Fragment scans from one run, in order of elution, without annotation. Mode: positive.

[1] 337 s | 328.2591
110.962, 8
128.978, 9
159.067, 49
172.066, 24
174.095, 9
177.010, 14
183.026, 8
184.070, 13
185.078, 22
191.020, 10
213.037, 14
215.052, 13
221.019, 14
253.110, 11
263.026, 10
271.125, 11
282.124, 8
287.103, 14
289.133, 14
326.246, 100

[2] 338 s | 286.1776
132.037, 6
146.044, 9
147.054, 7
158.052, 6
162.052, 5
174.049, 10
175.056, 64
176.060, 10
182.052, 5
184.071, 4
185.830, 3
186.051, 62
187.050, 9
188.065, 22
190.069, 5
197.084, 3
200.066, 8
201.077, 4
202.084, 10
203.080, 3
219.855, 6
224.100, 3
228.097, 6
286.178, 100

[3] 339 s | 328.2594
144.063, 4
159.060, 7
172.070, 21
173.080, 4
184.071, 26
185.074, 17
186.081, 13
187.223, 4
221.057, 4
246.084, 5
259.122, 5
263.095, 5
284.167, 5
291.156, 6
326.246, 100
326.382, 6
328.261, 70

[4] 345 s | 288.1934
130.052, 5
133.042, 6
146.055, 6
158.084, 4
159.063, 5
162.052, 6
170.094, 3
174.049, 5
175.056, 41
176.067, 10
179.097, 5
184.071, 4
185.084, 5
186.052, 56
188.068, 32
190.078, 5
191.098, 4
193.060, 5
200.070, 10
216.109, 4
217.085, 3
254.149, 4
286.182, 58
288.194, 100

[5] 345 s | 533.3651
83.072, 13
93.072, 5
96.079, 5
97.088, 21
107.074, 9
109.090, 9
110.996, 5
111.108, 9
112.113, 5
121.092, 4
135.109, 15
136.115, 13
137.124, 8
139.140, 5
153.121, 100
154.125, 21
163.142, 68
165.150, 5
171.134, 48
172.140, 11
181.152, 94
182.163, 18
189.150, 8
191.178, 6
199.164, 28
200.169, 4
217.188, 7
258.107, 5
329.275, 7
449.324, 4
531.405, 5

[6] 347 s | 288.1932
131.079, 5
146.052, 5
147.061, 15
148.054, 5
154.055, 4
158.052, 4
159.072, 5
174.046, 11
175.059, 64
176.063, 10
177.064, 6
179.174, 8
183.061, 4
186.053, 44
187.049, 10
188.067, 17
189.068, 14
190.078, 5
197.075, 4
198.052, 4
200.071, 4
201.064, 5
202.082, 6
240.151, 6
244.129, 4
284.688, 5
286.179, 73
288.196, 100

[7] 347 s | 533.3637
71.043, 6
73.007, 6
81.051, 7
83.073, 17
85.013, 8
95.069, 6
97.094, 4
109.092, 15
111.103, 6
113.088, 8
115.065, 6
123.110, 14
125.120, 9
135.107, 26
143.101, 6
153.121, 100
154.123, 14
161.104, 5
163.143, 48
167.040, 7
171.133, 38
181.155, 99
182.156, 7
189.148, 6
199.165, 72
200.172, 16
245.146, 5
308.192, 5
354.314, 5
378.134, 6
479.820, 7

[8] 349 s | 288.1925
116.056, 7
130.052, 5
146.054, 10
147.062, 21
174.051, 10
175.057, 50
176.068, 6
186.055, 47
187.055, 4
188.073, 14
190.080, 4
192.123, 4
200.058, 3
201.074, 4
202.082, 10
215.090, 4
228.107, 4
286.180, 70
288.194, 100

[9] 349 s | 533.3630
73.013, 8
81.051, 5
83.073, 13
85.090, 7
93.056, 8
95.070, 7
97.061, 10
99.096, 4
107.073, 11
109.090, 6
111.097, 7
115.062, 8
121.093, 9
135.108, 39
153.120, 100
154.127, 13
163.144, 94
164.144, 12
171.130, 64
172.142, 4
181.154, 83
182.158, 15
199.165, 49
200.157, 5
307.097, 5

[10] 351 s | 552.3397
97.057, 7
136.104, 10
153.119, 21
163.150, 10
169.035, 8
171.127, 9
181.153, 21
182.165, 11
203.008, 7
211.126, 65
229.215, 7
231.179, 10
239.159, 34
255.136, 12
256.125, 10
265.201, 7
270.176, 9
283.260, 8
296.335, 11
301.138, 11
326.207, 7
337.095, 7
354.350, 9
357.188, 100
358.199, 11
359.218, 8
367.220, 8
385.215, 12
391.273, 7
409.294, 85
410.293, 16
414.908, 8
444.286, 8
445.523, 15
511.405, 7
550.630, 10

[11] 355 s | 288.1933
118.063, 9
146.053, 22
147.059, 15
158.052, 6
174.045, 10
175.061, 52
184.069, 8
186.050, 100
187.056, 5
188.068, 37
189.077, 7
200.102, 7
201.097, 6
202.082, 14
252.161, 5
266.188, 5
286.180, 96

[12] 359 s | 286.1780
92.048, 6
132.037, 8
145.082, 8
146.056, 9
147.062, 14
159.063, 21
174.049, 14
175.059, 55
176.062, 15
183.069, 7
186.052, 57
187.058, 16
188.069, 22
189.067, 8
198.078, 7
202.082, 6
209.147, 7
210.005, 6
213.083, 5
214.080, 7
284.193, 5
284.333, 7
286.181, 100

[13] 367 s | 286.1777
71.070, 5
92.042, 9
105.033, 5
122.051, 5
130.059, 5
132.081, 5
146.055, 5
147.062, 12
148.061, 8
154.055, 5
157.044, 10
160.070, 6
172.067, 5
174.049, 14
175.058, 67
183.069, 7
184.062, 18
186.051, 67
187.052, 11
188.065, 15
190.078, 6
198.088, 7
199.058, 7
200.061, 5
201.086, 5
202.087, 15
228.087, 7
257.115, 5
284.193, 10
286.181, 100

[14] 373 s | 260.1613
146.060, 6
147.062, 8
159.063, 8
160.062, 9
175.057, 20
176.059, 5
177.047, 5
186.048, 10
188.061, 10
190.077, 6
258.142, 7
260.161, 100

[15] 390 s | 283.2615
79.036, 10
81.051, 10
92.034, 9
97.050, 9
105.059, 7
106.042, 6
107.088, 6
108.080, 7
109.088, 19
111.103, 8
119.076, 8
120.045, 8
121.053, 12
133.094, 7
135.109, 6
147.074, 7
154.055, 6
165.044, 10
167.056, 12
174.049, 19
175.068, 8
180.071, 12
183.067, 9
186.048, 36
196.074, 6
198.087, 6
200.066, 6
201.973, 10
202.082, 7
209.092, 8
211.134, 9
212.080, 7
222.110, 6
226.094, 100
280.157, 7

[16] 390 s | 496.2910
255.075, 14
269.113, 8
271.067, 12
321.194, 9
325.182, 17
368.339, 8
494.295, 8
494.499, 8
496.296, 100

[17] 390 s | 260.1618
130.059, 4
146.051, 10
147.067, 8
156.071, 6
162.052, 5
174.049, 10
175.058, 29
176.066, 6
188.069, 5
191.081, 4
200.102, 3
202.082, 5
204.089, 4
246.154, 4
248.139, 3
258.210, 5
260.163, 100

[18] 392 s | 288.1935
104.049, 3
133.045, 4
146.053, 7
147.062, 7
159.066, 4
174.047, 13
175.059, 50
176.058, 6
186.053, 37
187.057, 9
188.066, 9
189.068, 3
200.065, 13
201.086, 6
202.086, 9
203.088, 3
214.089, 3
216.099, 5
268.167, 5
282.219, 3
286.179, 68
288.195, 100

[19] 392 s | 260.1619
146.051, 4
147.060, 20
159.055, 6
174.049, 6
175.056, 35
176.058, 13
188.070, 10
191.089, 5
212.107, 7
235.090, 6
258.142, 11
260.163, 100

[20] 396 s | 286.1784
128.111, 6
144.070, 11
146.054, 41
147.060, 15
155.061, 6
156.078, 7
159.047, 6
174.066, 10
175.059, 66
176.056, 6
185.075, 6
186.050, 74
187.053, 15
188.061, 27
189.073, 7
200.070, 21
202.081, 16
214.084, 7
217.103, 6
228.096, 6
273.211, 5
284.293, 26
286.180, 100

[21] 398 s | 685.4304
175.110, 7
260.179, 5
286.184, 5
298.180, 8
318.242, 4
353.245, 5
354.781, 7
399.319, 5
406.355, 7
429.232, 7
496.266, 4
685.433, 100

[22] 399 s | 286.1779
146.052, 19
147.062, 5
174.049, 32
175.054, 46
186.050, 51
188.068, 41
189.077, 16
200.072, 6
201.068, 14
202.082, 20
230.113, 10
284.294, 5
286.178, 100

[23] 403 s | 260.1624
146.050, 10
147.061, 10
148.060, 6
174.040, 5
175.058, 37
176.061, 11
186.055, 6
187.057, 5
188.069, 11
189.067, 5
201.076, 10
227.018, 7
258.152, 4
260.159, 100

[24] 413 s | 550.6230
85.089, 1
181.081, 2
223.184, 2
296.333, 3
297.332, 2
298.338, 11
299.345, 6
306.324, 1
390.238, 2
439.313, 2
441.225, 2
504.420, 2
511.517, 1
547.423, 2
550.625, 100

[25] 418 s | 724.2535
683.232, 11
685.435, 100
686.438, 21

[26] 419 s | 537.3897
273.074, 10
286.184, 6
318.799, 6
369.208, 7
406.137, 6
495.299, 11
497.303, 5
537.395, 100

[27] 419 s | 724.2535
683.231, 15
684.234, 5
685.230, 5
685.436, 100
686.438, 28

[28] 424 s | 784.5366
118.077, 5
122.090, 100
123.085, 12
124.080, 13
260.191, 4
286.887, 4
359.324, 5
439.202, 5
449.691, 6
495.269, 5
551.325, 12
552.323, 6
608.419, 6
665.478, 4
685.407, 4

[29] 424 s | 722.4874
308.103, 4
383.138, 4
439.202, 18
440.215, 7
495.268, 18
496.277, 7
551.331, 19
552.334, 7
607.396, 25
663.451, 10
683.233, 12
685.439, 100
686.442, 11

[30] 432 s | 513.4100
143.008, 4
172.111, 5
173.116, 6
247.245, 4
259.152, 4
269.023, 4
270.227, 4
335.118, 6
487.331, 4
513.411, 100

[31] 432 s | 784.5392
122.088, 100
123.085, 25
124.080, 10
168.005, 7
311.309, 8
439.200, 4
452.802, 5
495.263, 11
537.411, 8
685.435, 5

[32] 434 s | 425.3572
330.315, 3
377.313, 4
407.296, 5
408.167, 3
422.338, 3
423.319, 20
425.359, 100

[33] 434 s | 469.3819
116.041, 7
157.131, 6
172.111, 26
173.107, 5
208.078, 5
271.874, 6
286.032, 5
325.272, 5
428.306, 4
431.319, 4
451.377, 4
466.383, 9
467.306, 10
469.381, 100

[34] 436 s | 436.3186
102.087, 1
149.125, 1
185.109, 1
324.200, 2
325.203, 1
337.189, 1
350.220, 1
351.222, 1
352.220, 1
364.227, 2
378.255, 1
379.251, 1
380.255, 10
381.267, 5
383.255, 1
399.330, 1
406.289, 1
407.277, 2
420.288, 2
421.297, 2
422.292, 1
423.925, 1
436.318, 100

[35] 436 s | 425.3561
282.132, 4
407.292, 14
423.319, 100
425.351, 21

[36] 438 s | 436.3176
202.099, 7
217.140, 7
325.203, 8
364.218, 5
380.248, 12
381.245, 7
406.277, 9
420.288, 8
436.317, 100

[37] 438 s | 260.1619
115.054, 5
118.055, 4
146.051, 7
147.057, 14
159.063, 5
174.856, 3
175.054, 50
176.058, 13
186.050, 17
188.067, 13
200.101, 6
246.173, 5
258.147, 9
260.161, 100

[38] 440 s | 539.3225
286.183, 5
288.214, 6
301.136, 6
366.374, 4
369.125, 4
383.305, 5
385.150, 6
395.265, 6
441.209, 18
442.216, 4
472.279, 7
477.154, 5
497.271, 100
498.282, 17
499.285, 5
536.612, 5
537.386, 15

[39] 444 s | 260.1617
132.073, 9
146.043, 18
147.054, 14
148.068, 8
174.983, 9
175.055, 62
176.064, 15
186.049, 21
187.048, 9
217.177, 8
258.147, 7
260.161, 100

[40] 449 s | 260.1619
146.051, 14
147.060, 6
174.040, 8
175.056, 37
176.055, 16
188.061, 11
244.157, 5
260.162, 100

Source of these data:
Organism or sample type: Pseudomonas aeruginosa
Acquired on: microTOF LC
Study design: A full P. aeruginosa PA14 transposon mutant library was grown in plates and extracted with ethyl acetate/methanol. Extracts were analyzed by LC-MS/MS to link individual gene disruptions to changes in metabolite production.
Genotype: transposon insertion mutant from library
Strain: PA14
Extract: ethyl acetate/methanol
Project: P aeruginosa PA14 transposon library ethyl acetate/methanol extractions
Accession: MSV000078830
